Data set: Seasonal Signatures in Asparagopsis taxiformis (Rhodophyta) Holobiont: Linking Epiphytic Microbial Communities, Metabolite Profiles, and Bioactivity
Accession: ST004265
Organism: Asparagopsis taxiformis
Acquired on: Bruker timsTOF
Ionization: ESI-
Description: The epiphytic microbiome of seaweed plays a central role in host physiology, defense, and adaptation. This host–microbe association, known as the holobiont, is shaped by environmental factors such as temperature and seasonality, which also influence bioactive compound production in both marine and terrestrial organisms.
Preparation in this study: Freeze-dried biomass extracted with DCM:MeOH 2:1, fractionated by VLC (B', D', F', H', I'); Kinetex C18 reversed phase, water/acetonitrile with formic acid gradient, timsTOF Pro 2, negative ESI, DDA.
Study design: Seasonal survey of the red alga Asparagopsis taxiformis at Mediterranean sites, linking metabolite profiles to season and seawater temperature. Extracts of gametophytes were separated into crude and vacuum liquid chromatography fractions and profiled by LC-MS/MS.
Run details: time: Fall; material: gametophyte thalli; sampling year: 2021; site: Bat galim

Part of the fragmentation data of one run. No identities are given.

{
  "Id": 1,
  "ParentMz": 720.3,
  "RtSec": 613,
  "peak_mz": [126.9,170.0,240.0,284.3,284.3,312.3,313.3,328.3,683.7],
  "I": [100.0,24.5,24.5,29.7,61.9,70.9,29.7,84.5,27.1]
}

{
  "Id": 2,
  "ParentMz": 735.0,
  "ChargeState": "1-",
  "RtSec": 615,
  "peak_mz": [126.9,284.3,328.3,689.0,691.0],
  "I": [100.0,5.0,9.0,8.7,5.2]
}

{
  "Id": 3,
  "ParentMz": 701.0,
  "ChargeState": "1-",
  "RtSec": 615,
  "peak_mz": [126.9,305.0,312.3,313.3,476.3,641.6,642.6,643.6,657.0,699.4],
  "I": [85.0,8.2,23.1,7.9,11.2,100.0,37.8,8.0,6.5,7.2]
}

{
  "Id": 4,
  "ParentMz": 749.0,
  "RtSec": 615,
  "peak_mz": [126.9,220.0,689.0,691.0,714.0],
  "I": [100.0,4.3,6.5,4.9,4.1]
}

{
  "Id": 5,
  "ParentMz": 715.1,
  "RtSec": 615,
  "peak_mz": [114.8,126.9,126.9,172.1,312.3],
  "I": [17.4,16.2,100.0,12.5,12.5]
}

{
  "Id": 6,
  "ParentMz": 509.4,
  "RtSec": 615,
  "peak_mz": [509.3],
  "I": [100.0]
}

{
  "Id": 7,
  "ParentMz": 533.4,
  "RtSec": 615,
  "peak_mz": [126.9,473.4,474.4,475.4,533.4],
  "I": [10.4,100.0,40.3,10.7,8.7]
}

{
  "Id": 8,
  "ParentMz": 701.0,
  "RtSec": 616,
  "peak_mz": [126.8,126.9,305.0,310.3,312.3,313.3,321.0,496.3,514.5,516.3,641.6,642.6,643.6,699.4,699.5],
  "I": [7.4,37.5,13.8,8.5,28.1,7.6,7.2,10.3,5.3,5.6,100.0,63.4,9.9,12.4,5.4]
}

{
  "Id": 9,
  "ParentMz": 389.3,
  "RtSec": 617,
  "peak_mz": [329.3],
  "I": [100.0]
}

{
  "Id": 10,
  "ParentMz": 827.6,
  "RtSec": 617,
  "peak_mz": [126.9,221.6,235.1,255.2,281.2,282.3,306.3,491.3,492.3,517.3,518.3,524.8,755.6,756.6],
  "I": [9.8,4.9,4.2,89.2,100.0,22.5,4.1,34.4,8.3,5.2,4.6,4.6,19.6,8.9]
}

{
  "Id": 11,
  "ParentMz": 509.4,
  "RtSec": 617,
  "peak_mz": [126.9,509.3],
  "I": [100.0,87.0]
}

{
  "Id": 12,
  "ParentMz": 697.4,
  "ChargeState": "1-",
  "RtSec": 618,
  "peak_mz": [126.9,206.0,236.1,237.1,347.1,621.4,635.4,653.4,665.4,695.4,697.4],
  "I": [10.8,8.9,100.0,15.9,7.9,6.9,6.4,10.8,6.7,11.1,56.7]
}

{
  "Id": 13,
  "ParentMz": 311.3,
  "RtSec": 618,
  "peak_mz": [108.5,311.3],
  "I": [12.0,100.0]
}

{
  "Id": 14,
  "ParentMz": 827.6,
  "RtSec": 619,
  "peak_mz": [126.9,235.1,255.2,256.2,281.2,281.2,282.3,481.3,491.3,517.3,697.4,755.6,756.6,757.5],
  "I": [24.0,7.2,98.2,9.5,6.1,100.0,16.1,4.4,26.7,8.1,4.1,22.9,12.6,5.5]
}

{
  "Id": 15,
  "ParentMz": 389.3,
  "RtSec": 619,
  "peak_mz": [329.3],
  "I": [100.0]
}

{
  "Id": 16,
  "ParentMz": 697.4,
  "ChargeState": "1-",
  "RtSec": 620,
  "peak_mz": [236.1,237.1,460.3,621.4,622.4,653.4,697.4],
  "I": [100.0,7.4,4.9,9.4,5.2,11.1,64.1]
}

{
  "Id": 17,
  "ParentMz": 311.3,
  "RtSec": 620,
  "peak_mz": [310.3,311.3,311.3],
  "I": [28.5,19.2,100.0]
}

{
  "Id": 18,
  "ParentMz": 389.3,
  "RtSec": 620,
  "peak_mz": [329.3,329.3,330.3],
  "I": [100.0,60.5,48.7]
}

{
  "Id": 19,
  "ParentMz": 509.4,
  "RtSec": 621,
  "peak_mz": [509.3],
  "I": [100.0]
}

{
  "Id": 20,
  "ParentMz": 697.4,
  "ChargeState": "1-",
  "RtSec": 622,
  "peak_mz": [126.9,191.1,200.8,206.0,236.1,237.1,312.3,347.1,365.3,460.3,461.3,528.3,621.4,621.4,622.4,635.4,653.4,697.4,697.5],
  "I": [20.2,6.0,10.3,8.3,100.0,8.6,7.6,8.8,7.4,7.0,6.5,6.2,5.8,16.4,14.6,6.4,8.5,77.1,6.0]
}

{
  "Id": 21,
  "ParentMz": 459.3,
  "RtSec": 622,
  "peak_mz": [459.3],
  "I": [100.0]
}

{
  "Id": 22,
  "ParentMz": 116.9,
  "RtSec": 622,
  "peak_mz": [100.9,116.9],
  "I": [30.2,100.0]
}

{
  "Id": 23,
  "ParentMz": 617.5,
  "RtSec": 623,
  "peak_mz": [126.9,363.2,364.2,531.4,532.4,601.5,602.5,603.5,617.5],
  "I": [8.7,68.2,31.9,100.0,20.9,61.5,68.9,10.4,42.8]
}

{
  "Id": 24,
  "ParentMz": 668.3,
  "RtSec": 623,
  "peak_mz": [126.9,296.2,312.3,339.3,620.5,621.5],
  "I": [56.7,56.7,68.7,100.0,85.1,59.7]
}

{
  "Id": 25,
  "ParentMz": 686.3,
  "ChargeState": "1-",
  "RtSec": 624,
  "peak_mz": [126.9,134.9,224.1,312.3,516.3,609.2,641.6,642.6],
  "I": [14.6,19.5,23.7,42.5,13.5,13.0,100.0,27.6]
}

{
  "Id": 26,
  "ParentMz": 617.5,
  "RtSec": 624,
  "peak_mz": [200.2,284.3,285.3,363.2,364.2,365.2,531.4,532.4,533.4,601.5,602.5,603.4,617.5],
  "I": [7.7,7.7,7.5,46.5,9.9,17.8,100.0,37.1,10.5,85.0,40.0,9.7,22.1]
}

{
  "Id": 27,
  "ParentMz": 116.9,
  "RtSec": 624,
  "peak_mz": [116.9],
  "I": [100.0]
}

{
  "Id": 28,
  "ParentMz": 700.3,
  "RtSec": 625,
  "peak_mz": [126.9,312.3,313.3,456.3,476.3,496.3,516.3,623.4,641.6,642.6,698.4],
  "I": [11.0,62.6,16.2,10.7,8.6,11.6,7.9,5.1,100.0,20.8,8.7]
}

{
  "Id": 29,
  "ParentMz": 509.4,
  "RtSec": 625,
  "peak_mz": [126.9],
  "I": [100.0]
}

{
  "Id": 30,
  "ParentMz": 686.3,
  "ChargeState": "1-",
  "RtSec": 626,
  "peak_mz": [126.9,131.0,312.3,313.3,496.3,561.3,641.6,642.6],
  "I": [41.3,21.1,31.4,18.2,11.8,9.6,100.0,17.2]
}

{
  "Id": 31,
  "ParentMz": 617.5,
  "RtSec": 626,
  "peak_mz": [143.1,363.2,364.2,381.2,531.4,532.4,533.4,601.5,602.5,603.5,617.5],
  "I": [9.0,100.0,24.0,10.4,95.8,22.2,8.0,71.6,31.0,15.2,41.4]
}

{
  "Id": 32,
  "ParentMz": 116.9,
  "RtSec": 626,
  "peak_mz": [100.9,116.9],
  "I": [94.5,100.0]
}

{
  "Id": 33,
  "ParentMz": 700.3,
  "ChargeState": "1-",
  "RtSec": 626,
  "peak_mz": [126.9,131.0,216.8,312.3,313.3,368.4,426.3,456.3,476.3,496.3,497.3,516.3,540.3,641.6,642.6,652.6,652.6,698.4],
  "I": [6.6,5.0,4.7,53.5,13.3,4.2,4.2,8.2,11.6,8.6,4.2,6.0,5.6,100.0,35.0,5.5,4.1,5.4]
}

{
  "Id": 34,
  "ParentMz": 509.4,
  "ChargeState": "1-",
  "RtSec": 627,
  "peak_mz": [434.3,509.3],
  "I": [62.3,100.0]
}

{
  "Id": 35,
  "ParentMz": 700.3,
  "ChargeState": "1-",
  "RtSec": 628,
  "peak_mz": [126.9,168.0,312.3,313.3,405.0,436.3,476.2,476.3,477.3,496.3,516.3,641.6,642.6,652.6,700.4,700.4],
  "I": [14.9,4.4,67.6,11.3,5.3,4.1,4.0,5.6,6.5,10.4,4.5,100.0,43.6,4.2,6.9,7.6]
}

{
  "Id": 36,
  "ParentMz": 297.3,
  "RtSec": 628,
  "peak_mz": [221.1,297.3],
  "I": [12.0,100.0]
}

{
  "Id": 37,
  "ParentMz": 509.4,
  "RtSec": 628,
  "peak_mz": [126.9,509.3],
  "I": [100.0,83.1]
}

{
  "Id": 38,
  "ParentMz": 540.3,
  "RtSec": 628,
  "peak_mz": [126.9,211.2,389.3],
  "I": [100.0,4.9,5.2]
}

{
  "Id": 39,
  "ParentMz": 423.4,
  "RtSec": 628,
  "peak_mz": [423.4],
  "I": [100.0]
}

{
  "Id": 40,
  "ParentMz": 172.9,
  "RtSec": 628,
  "peak_mz": [154.9],
  "I": [100.0]
}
